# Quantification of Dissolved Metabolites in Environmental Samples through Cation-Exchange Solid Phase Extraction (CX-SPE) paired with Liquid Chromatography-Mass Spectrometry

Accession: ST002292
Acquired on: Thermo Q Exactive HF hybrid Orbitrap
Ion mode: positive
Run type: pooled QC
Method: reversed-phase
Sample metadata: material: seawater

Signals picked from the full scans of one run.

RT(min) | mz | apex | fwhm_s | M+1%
6.47 | 153.033 | 1.2e5 | 270 | -
6.47 | 226.086 | 7.2e4 | 3 | -
6.47 | 209.987 | 6.4e4 | 98 | -
6.48 | 113.036 | 1.0e5 | 2 | -
6.48 | 98.512 | 5.6e5 | 74 | -
6.48 | 111.021 | 4.9e5 | 8 | -
6.49 | 156.991 | 1.9e5 | 3 | -
6.49 | 234.170 | 2.1e5 | 4 | -
6.49 | 116.071 | 1.5e5 | 5 | -
6.51 | 94.546 | 9.8e4 | 60 | -
6.51 | 251.070 | 7.7e4 | 2 | -
6.51 | 356.186 | 1.9e5 | 11 | -
6.51 | 210.205 | 1.1e5 | 54 | -
6.51 | 254.081 | 9.2e4 | 3 | -
6.52 | 232.097 | 1.1e5 | 3 | -
6.53 | 271.097 | 1.0e5 | 3 | -
6.53 | 189.091 | 1.7e5 | 3 | 17
6.53 | 253.086 | 9.5e4 | 3 | -
6.53 | 169.122 | 7.9e4 | 7 | -
6.53 | 193.086 | 6.8e4 | 4 | -
6.54 | 163.075 | 2.8e5 | 4 | 11
6.54 | 165.091 | 2.4e5 | 3 | -
6.54 | 175.075 | 9.2e4 | 4 | -
6.54 | 158.986 | 8.0e4 | 219 | -
6.55 | 188.563 | 3.7e5 | 3 | -
6.55 | 201.037 | 6.8e4 | 3 | -
6.55 | 240.069 | 6.4e4 | 19 | -
6.56 | 273.058 | 1.2e5 | 3 | -
6.57 | 438.083 | 1.5e5 | 14 | -
6.57 | 209.100 | 1.1e5 | 3 | -
6.57 | 177.091 | 8.2e4 | 9 | -
6.58 | 204.102 | 2.2e5 | 3 | -
6.60 | 447.347 | 1.0e5 | 3 | -
6.60 | 272.165 | 8.9e4 | 3 | -
6.61 | 227.107 | 2.2e5 | 3 | 15
6.61 | 159.080 | 1.4e5 | 4 | -
6.61 | 330.264 | 1.2e5 | 3 | -
6.61 | 196.059 | 9.4e4 | 4 | -
6.61 | 183.989 | 8.3e4 | 27 | -
6.63 | 230.085 | 2.5e5 | 4 | 12
6.63 | 197.154 | 7.9e4 | 4 | -
6.65 | 102.092 | 2.5e5 | 10 | -
6.65 | 193.068 | 1.3e5 | 3 | -
6.65 | 193.086 | 7.7e4 | 3 | -
6.66 | 173.165 | 3.9e5 | 3 | 10
6.66 | 180.138 | 1.9e5 | 6 | -
6.67 | 178.123 | 1.1e5 | 4 | -
6.67 | 200.165 | 1.0e5 | 8 | -
6.69 | 209.100 | 1.8e5 | 4 | 18
6.69 | 176.107 | 1.7e5 | 4 | -
6.70 | 447.347 | 1.4e5 | 1 | -
6.71 | 194.064 | 4.3e5 | 4 | 9
6.71 | 158.154 | 2.7e5 | 5 | -
6.71 | 198.055 | 1.3e5 | 4 | -
6.71 | 188.107 | 1.7e5 | 4 | -
6.71 | 195.533 | 1.0e5 | 2 | -
6.71 | 283.097 | 6.5e4 | 9 | -
6.73 | 163.112 | 1.2e5 | 8 | -
6.74 | 231.102 | 1.8e5 | 3 | 16
6.75 | 210.185 | 4.1e5 | 5 | -
6.76 | 155.991 | 1.1e5 | 230 | -
6.76 | 222.091 | 6.8e4 | 3 | -
6.77 | 156.991 | 1.7e5 | 28 | -
6.77 | 217.089 | 1.3e5 | 17 | -
6.78 | 188.563 | 3.5e5 | 7 | -
6.78 | 192.138 | 7.3e4 | 5 | -
6.78 | 188.071 | 7.1e4 | 3 | -
6.79 | 200.107 | 8.7e4 | 6 | -
6.80 | 187.126 | 2.7e5 | 117 | -
6.80 | 235.097 | 8.8e4 | 4 | -
6.80 | 188.563 | 3.2e5 | 1 | -
6.80 | 102.092 | 2.5e5 | 13 | -
6.80 | 235.181 | 9.5e4 | 3 | -
6.82 | 254.175 | 1.4e5 | 3 | -
6.82 | 253.089 | 7.6e4 | 3 | -
6.82 | 298.147 | 6.8e4 | 3 | -
6.82 | 249.206 | 1.3e5 | 4 | -
6.82 | 299.233 | 1.2e5 | 3 | -
6.82 | 271.202 | 8.6e4 | 3 | -
6.82 | 270.116 | 8.5e4 | 3 | -
6.82 | 202.086 | 6.7e4 | 4 | -
6.84 | 111.021 | 4.6e5 | 14 | -
6.84 | 305.207 | 9.8e4 | 94 | -
6.84 | 336.159 | 8.3e4 | 9 | -
6.84 | 194.064 | 2.9e5 | 4 | 10
6.84 | 189.091 | 1.3e5 | 3 | -
6.84 | 231.102 | 8.1e4 | 3 | -
6.86 | 135.096 | 1.2e5 | 2 | -
6.86 | 391.284 | 4.1e5 | 1 | 25
6.86 | 223.125 | 3.4e5 | 3 | 19
6.86 | 447.347 | 1.9e5 | 2 | -
6.86 | 436.342 | 7.3e4 | 2 | -
6.87 | 225.196 | 4.5e5 | 9 | 14
6.87 | 134.090 | 3.0e5 | 1 | -
6.87 | 195.118 | 1.2e5 | 3 | -
6.89 | 134.090 | 4.5e5 | 2 | -
6.89 | 133.084 | 2.8e5 | 3 | -
6.89 | 301.179 | 1.8e5 | 3 | -
6.89 | 135.097 | 1.8e5 | 2 | 16
6.89 | 309.254 | 6.5e4 | 3 | -
6.89 | 302.185 | 1.4e5 | 3 | -
6.90 | 211.596 | 1.3e5 | 3 | 34
6.90 | 250.609 | 1.0e5 | 2 | -
6.90 | 230.095 | 9.9e4 | 2 | 31
6.90 | 150.085 | 6.5e4 | 3 | -
6.90 | 230.085 | 1.9e5 | 3 | -
6.90 | 196.059 | 1.5e5 | 4 | 22
6.90 | 394.201 | 9.7e4 | 8 | -
6.90 | 312.196 | 9.3e4 | 15 | -
6.90 | 211.133 | 8.6e4 | 4 | -
6.90 | 299.160 | 7.5e4 | 3 | -
6.90 | 219.138 | 6.4e4 | 5 | -
6.92 | 130.065 | 8.7e4 | 5 | -
6.92 | 183.988 | 8.0e4 | 3 | -
6.92 | 201.186 | 6.7e4 | 2 | -
6.93 | 188.563 | 4.0e5 | 8 | -
6.93 | 209.100 | 2.3e5 | 5 | 14
6.94 | 105.034 | 1.2e5 | 4 | -
6.94 | 181.122 | 3.6e5 | 4 | 10
6.94 | 284.186 | 2.2e5 | 3 | 19
6.95 | 102.092 | 2.6e5 | 2 | -
6.95 | 200.178 | 1.4e5 | 4 | -
6.95 | 262.189 | 8.3e4 | 3 | -
6.95 | 259.133 | 7.1e4 | 3 | -
6.95 | 205.086 | 2.7e5 | 3 | 12
6.95 | 221.162 | 1.8e5 | 3 | 13
6.95 | 227.128 | 1.4e5 | 3 | -
6.96 | 226.180 | 9.3e4 | 4 | -
6.96 | 246.243 | 8.3e4 | 10 | -
6.97 | 169.009 | 8.9e4 | 75 | -
6.97 | 183.989 | 7.6e4 | 7 | -
6.98 | 175.075 | 1.1e5 | 4 | -
6.98 | 246.170 | 1.6e5 | 3 | -
6.99 | 167.999 | 1.4e5 | 194 | -
7.02 | 163.112 | 1.4e5 | 5 | -
7.02 | 447.347 | 1.4e5 | 1 | -
7.02 | 199.988 | 4.0e5 | 39 | -
7.02 | 350.175 | 8.4e4 | 18 | -
7.03 | 110.522 | 5.0e5 | 217 | -
7.03 | 203.107 | 9.3e4 | 11 | -
7.03 | 213.149 | 7.4e4 | 3 | -
7.03 | 188.107 | 6.9e4 | 4 | -
7.03 | 195.138 | 7.0e4 | 5 | -
7.04 | 217.089 | 1.3e5 | 9 | -
7.04 | 439.087 | 8.2e4 | 10 | -
7.05 | 111.021 | 4.5e5 | 5 | -
7.05 | 284.186 | 5.7e5 | 3 | 17
7.05 | 105.034 | 1.2e5 | 4 | -
7.05 | 209.100 | 1.0e5 | 4 | -
7.05 | 180.068 | 7.7e4 | 3 | -
7.06 | 336.196 | 4.5e5 | 3 | 23
7.06 | 438.083 | 3.3e5 | 10 | -
7.06 | 189.091 | 1.6e5 | 4 | -
7.06 | 299.092 | 9.5e4 | 9 | -
7.07 | 183.065 | 2.4e5 | 3 | -
7.07 | 155.034 | 7.9e4 | 3 | -
7.07 | 137.023 | 6.6e4 | 3 | -
7.07 | 109.102 | 1.1e5 | 6 | -
7.07 | 155.107 | 9.9e4 | 5 | -
7.08 | 185.154 | 3.2e5 | 3 | 12
7.08 | 298.157 | 6.0e5 | 3 | 27
7.08 | 230.095 | 9.7e4 | 3 | -
7.09 | 241.141 | 1.8e5 | 2 | -
7.09 | 191.107 | 1.3e5 | 5 | -
7.09 | 229.068 | 8.2e4 | 4 | -
7.09 | 219.159 | 7.8e4 | 2 | -
7.09 | 104.532 | 7.1e4 | 35 | -
7.09 | 153.091 | 7.1e4 | 4 | -
7.09 | 157.122 | 2.3e5 | 3 | -
7.09 | 272.186 | 1.2e5 | 3 | -
7.09 | 286.958 | 1.1e5 | 3 | -
7.10 | 300.217 | 1.4e5 | 3 | -
7.10 | 284.961 | 1.2e5 | 3 | -
7.10 | 255.159 | 7.6e4 | 3 | -
7.11 | 411.090 | 1.7e5 | 2 | 27
7.11 | 183.988 | 7.1e4 | 4 | -
7.11 | 414.191 | 6.7e4 | 6 | -
7.13 | 233.111 | 2.0e5 | 30 | -
7.14 | 111.021 | 4.5e5 | 3 | -
7.15 | 257.057 | 8.6e4 | 3 | -
7.15 | 302.115 | 1.5e5 | 3 | -
7.15 | 274.084 | 8.1e4 | 3 | -
7.16 | 188.563 | 3.6e5 | 6 | -
7.16 | 188.107 | 1.6e5 | 4 | -
7.18 | 198.176 | 1.0e5 | 2 | -
7.19 | 284.175 | 1.2e5 | 3 | 32
7.19 | 178.123 | 1.1e5 | 4 | -
7.19 | 278.118 | 7.5e4 | 3 | -
7.20 | 203.107 | 1.6e5 | 3 | -
7.20 | 217.089 | 1.3e5 | 7 | -
7.20 | 218.152 | 8.4e4 | 4 | -
7.20 | 186.091 | 7.3e4 | 3 | -
7.21 | 168.016 | 5.9e5 | 222 | -
7.21 | 256.046 | 1.7e5 | 24 | -
7.21 | 241.086 | 2.0e5 | 3 | 19
7.21 | 222.505 | 6.9e4 | 6 | -
7.22 | 447.347 | 1.3e5 | 2 | -
7.22 | 217.144 | 1.7e5 | 3 | -
7.22 | 189.589 | 1.1e5 | 3 | -
7.22 | 337.144 | 1.0e5 | 3 | -
7.22 | 211.079 | 9.0e4 | 3 | -
7.22 | 183.989 | 7.1e4 | 23 | -
7.23 | 209.060 | 3.2e5 | 3 | 15
7.23 | 212.165 | 2.8e5 | 3 | 12
7.23 | 153.127 | 9.8e4 | 3 | -
7.23 | 199.133 | 9.1e4 | 3 | -
7.23 | 135.117 | 6.8e4 | 3 | -
7.23 | 230.175 | 2.4e5 | 3 | 10
7.23 | 227.070 | 1.2e5 | 3 | -
7.23 | 169.075 | 1.2e5 | 3 | -
7.23 | 405.116 | 9.1e4 | 3 | -
7.24 | 336.160 | 2.3e5 | 10 | 22
7.24 | 440.153 | 1.7e5 | 2 | 18
7.24 | 165.127 | 7.7e4 | 4 | -
7.24 | 439.121 | 2.6e5 | 3 | 29
7.24 | 421.111 | 1.6e5 | 3 | 26
7.24 | 235.097 | 9.7e4 | 4 | -
7.25 | 456.148 | 2.0e5 | 3 | 22
7.25 | 215.107 | 1.7e5 | 3 | -
7.25 | 518.095 | 7.6e4 | 3 | -
7.25 | 183.138 | 6.7e4 | 3 | -
7.26 | 364.191 | 1.8e5 | 8 | -
7.26 | 220.079 | 1.2e5 | 30 | -
7.27 | 183.138 | 6.7e4 | 2 | -
7.27 | 199.566 | 9.9e4 | 52 | -
7.29 | 207.084 | 1.3e5 | 4 | -
7.29 | 210.091 | 2.1e5 | 3 | 19
7.32 | 320.165 | 1.3e5 | 13 | -
7.32 | 267.196 | 6.6e4 | 3 | -
7.33 | 156.991 | 1.8e5 | 44 | -
7.33 | 257.027 | 1.5e5 | 3 | -
7.33 | 217.089 | 1.2e5 | 4 | -
7.33 | 223.064 | 2.7e5 | 3 | -
7.33 | 98.995 | 1.1e5 | 231 | -
7.33 | 239.016 | 6.7e4 | 3 | -
7.34 | 181.041 | 1.0e5 | 3 | -
7.34 | 181.122 | 1.2e5 | 8 | -
7.34 | 227.107 | 8.4e4 | 3 | -
7.35 | 111.021 | 4.7e5 | 15 | -
7.35 | 447.347 | 1.1e5 | 2 | -
7.35 | 139.112 | 1.2e5 | 4 | -
7.35 | 157.122 | 9.4e4 | 5 | -
7.36 | 312.196 | 1.5e5 | 10 | -
7.36 | 260.113 | 1.3e5 | 63 | -
7.36 | 177.091 | 1.1e5 | 4 | -
7.36 | 229.086 | 1.3e5 | 36 | -
7.39 | 189.091 | 1.6e5 | 3 | -
7.39 | 251.070 | 1.5e5 | 3 | -
7.39 | 269.081 | 1.2e5 | 3 | -
7.39 | 215.557 | 7.4e4 | 3 | -
7.39 | 106.029 | 7.2e4 | 69 | -
7.39 | 245.117 | 1.2e5 | 3 | -
7.39 | 125.082 | 7.1e4 | 79 | -
7.40 | 223.115 | 1.2e5 | 7 | -
7.41 | 216.196 | 6.8e4 | 9 | -
7.41 | 183.138 | 6.6e4 | 4 | -
7.42 | 188.563 | 3.9e5 | 6 | -
7.45 | 264.159 | 9.0e4 | 5 | -
7.45 | 219.102 | 2.7e5 | 3 | 12
7.47 | 111.021 | 4.8e5 | 4 | -
7.47 | 196.017 | 3.9e5 | 133 | -
7.47 | 249.112 | 2.3e5 | 3 | 17
7.47 | 422.196 | 7.1e4 | 17 | -
7.48 | 232.170 | 8.7e4 | 3 | -
7.48 | 149.023 | 6.0e5 | 4 | 8
7.48 | 102.092 | 2.8e5 | 32 | -
7.48 | 223.097 | 1.7e5 | 3 | -
7.49 | 225.030 | 1.7e5 | 150 | -
7.49 | 222.504 | 9.0e4 | 4 | -
7.49 | 128.036 | 6.4e4 | 11 | -
7.49 | 200.008 | 1.7e5 | 101 | -
7.49 | 115.016 | 1.0e5 | 55 | -
7.49 | 283.097 | 7.5e4 | 4 | -
7.50 | 143.011 | 2.3e5 | 128 | -
7.50 | 168.010 | 9.0e4 | 144 | -
7.51 | 95.050 | 5.9e5 | 6 | -
7.51 | 123.046 | 1.8e5 | 59 | -
7.51 | 237.196 | 1.8e5 | 3 | -
7.51 | 143.060 | 1.1e5 | 10 | -
7.51 | 181.048 | 8.9e4 | 34 | -
7.51 | 183.078 | 8.2e4 | 4 | -
7.51 | 132.531 | 7.9e4 | 26 | -
7.51 | 259.178 | 5.6e5 | 3 | 15
7.51 | 197.167 | 3.9e5 | 3 | 13
7.51 | 199.615 | 1.8e5 | 3 | -
7.51 | 350.175 | 1.7e5 | 6 | 30
7.51 | 157.028 | 1.4e5 | 95 | -
7.51 | 321.149 | 1.2e5 | 3 | -
7.51 | 165.068 | 9.6e4 | 62 | -
7.51 | 195.457 | 8.3e4 | 3 | -
7.51 | 196.886 | 7.2e4 | 3 | -
7.52 | 179.102 | 4.6e5 | 3 | 22
7.52 | 102.533 | 4.0e5 | 132 | -
7.52 | 95.044 | 1.7e5 | 47 | -
7.52 | 295.274 | 1.6e5 | 3 | 23
7.52 | 142.034 | 1.4e5 | 72 | -
7.52 | 233.117 | 8.6e4 | 7 | -
7.52 | 116.015 | 8.2e4 | 16 | -
7.52 | 141.014 | 7.4e4 | 91 | -
7.52 | 124.041 | 1.5e5 | 212 | -
7.52 | 183.989 | 8.1e4 | 4 | -
7.52 | 215.146 | 7.3e4 | 5 | -
7.52 | 146.980 | 7.0e4 | 49 | -
7.53 | 111.021 | 5.0e5 | 5 | -
7.53 | 130.533 | 1.4e5 | 61 | -
7.53 | 158.981 | 1.3e5 | 166 | -
7.53 | 188.563 | 4.1e5 | 4 | -
7.53 | 286.157 | 2.6e5 | 3 | 30
7.54 | 158.154 | 5.0e5 | 4 | 11
7.54 | 334.180 | 7.9e4 | 6 | -
7.55 | 219.102 | 2.4e5 | 3 | -
7.55 | 384.181 | 1.8e5 | 5 | -
7.55 | 223.115 | 6.6e4 | 4 | -
7.55 | 331.133 | 3.1e5 | 5 | 27
7.55 | 261.149 | 1.2e5 | 4 | -
7.55 | 190.123 | 9.5e4 | 3 | -
7.56 | 177.091 | 4.1e5 | 4 | 10
7.56 | 103.032 | 1.9e5 | 74 | -
7.57 | 257.117 | 7.3e4 | 3 | -
7.57 | 140.021 | 3.5e5 | 147 | -
7.57 | 124.544 | 2.7e5 | 79 | -
7.57 | 123.545 | 8.1e4 | 49 | -
7.58 | 177.127 | 7.6e4 | 5 | -
7.59 | 253.086 | 1.9e5 | 3 | 23
7.59 | 224.201 | 1.1e5 | 11 | -
7.60 | 113.060 | 1.2e5 | 3 | -
7.60 | 225.094 | 8.8e4 | 1 | -
7.60 | 172.170 | 1.7e5 | 4 | -
7.60 | 265.105 | 7.8e4 | 2 | -
7.61 | 276.913 | 9.9e4 | 154 | -
7.61 | 183.988 | 8.3e4 | 14 | -
7.61 | 225.094 | 1.3e5 | 2 | -
7.61 | 268.064 | 1.1e5 | 10 | -
7.61 | 288.939 | 6.7e4 | 90 | -
7.62 | 109.522 | 1.6e5 | 76 | -
7.62 | 232.170 | 7.7e4 | 3 | -
7.62 | 217.122 | 7.6e4 | 8 | -
7.64 | 103.038 | 9.2e4 | 88 | -
7.64 | 200.191 | 7.2e4 | 2 | -
7.65 | 188.563 | 3.7e5 | 5 | -
7.65 | 214.180 | 1.4e5 | 23 | -
7.66 | 243.243 | 1.4e5 | 3 | -
7.66 | 171.138 | 8.6e4 | 3 | -
7.66 | 94.547 | 6.7e4 | 4 | -
7.66 | 246.243 | 4.4e5 | 22 | -
7.67 | 209.076 | 2.4e5 | 3 | -
7.67 | 255.158 | 8.2e4 | 4 | -
7.67 | 233.175 | 8.0e4 | 3 | -
7.67 | 140.015 | 7.1e4 | 76 | -
7.67 | 114.017 | 1.8e5 | 74 | -
7.68 | 211.115 | 1.4e5 | 3 | -
7.68 | 253.041 | 8.5e4 | 2 | -
7.69 | 200.586 | 1.5e5 | 7 | -
7.69 | 283.006 | 1.3e5 | 8 | -
7.69 | 303.076 | 1.1e5 | 7 | -
7.69 | 228.062 | 1.1e5 | 1 | -
7.69 | 197.565 | 8.4e4 | 2 | -
7.69 | 262.049 | 4.9e5 | 7 | -
7.69 | 189.561 | 2.8e5 | 2 | -
7.69 | 168.050 | 2.6e5 | 3 | -
7.69 | 175.534 | 2.1e5 | 2 | -
7.69 | 237.000 | 1.9e5 | 7 | -
7.69 | 210.572 | 1.4e5 | 2 | -
7.69 | 314.089 | 1.1e5 | 6 | -
7.69 | 282.020 | 8.6e4 | 7 | -
7.69 | 272.186 | 8.2e4 | 5 | -
7.70 | 267.099 | 4.6e5 | 5 | -
7.70 | 195.550 | 1.5e5 | 6 | -
7.70 | 247.246 | 8.2e4 | 19 | -
7.70 | 324.032 | 7.2e4 | 2 | -
7.70 | 195.050 | 3.0e5 | 6 | -
7.70 | 263.579 | 1.2e5 | 5 | -
7.70 | 384.040 | 1.2e5 | 5 | -
7.70 | 348.069 | 8.7e4 | 3 | -
7.70 | 159.560 | 7.5e4 | 3 | -
7.70 | 331.037 | 7.3e4 | 2 | -
7.71 | 263.083 | 3.0e5 | 5 | -
7.71 | 330.059 | 2.4e5 | 6 | -
7.71 | 224.012 | 2.2e5 | 11 | -
7.71 | 353.628 | 2.0e5 | 4 | -
7.71 | 201.043 | 1.5e5 | 6 | -
7.71 | 618.167 | 9.4e4 | 4 | -
7.71 | 233.565 | 8.6e4 | 2 | -
7.71 | 717.178 | 8.5e4 | 4 | -
7.71 | 136.076 | 8.1e4 | 7 | -
7.71 | 362.113 | 5.7e5 | 4 | -
7.71 | 355.613 | 5.1e5 | 3 | 56
7.71 | 222.505 | 4.7e5 | 4 | -
7.71 | 380.631 | 4.6e5 | 3 | 39
7.71 | 298.042 | 4.2e5 | 6 | -
7.71 | 286.073 | 3.5e5 | 4 | 34
7.71 | 175.535 | 2.6e5 | 2 | -
7.71 | 617.665 | 2.5e5 | 3 | 36
7.71 | 283.575 | 2.5e5 | 2 | -
7.71 | 213.859 | 1.9e5 | 5 | -
7.71 | 453.134 | 1.8e5 | 2 | -
7.71 | 347.590 | 1.7e5 | 4 | -
7.71 | 517.142 | 1.6e5 | 4 | -
7.71 | 246.058 | 1.6e5 | 4 | -
7.71 | 397.085 | 1.6e5 | 4 | -
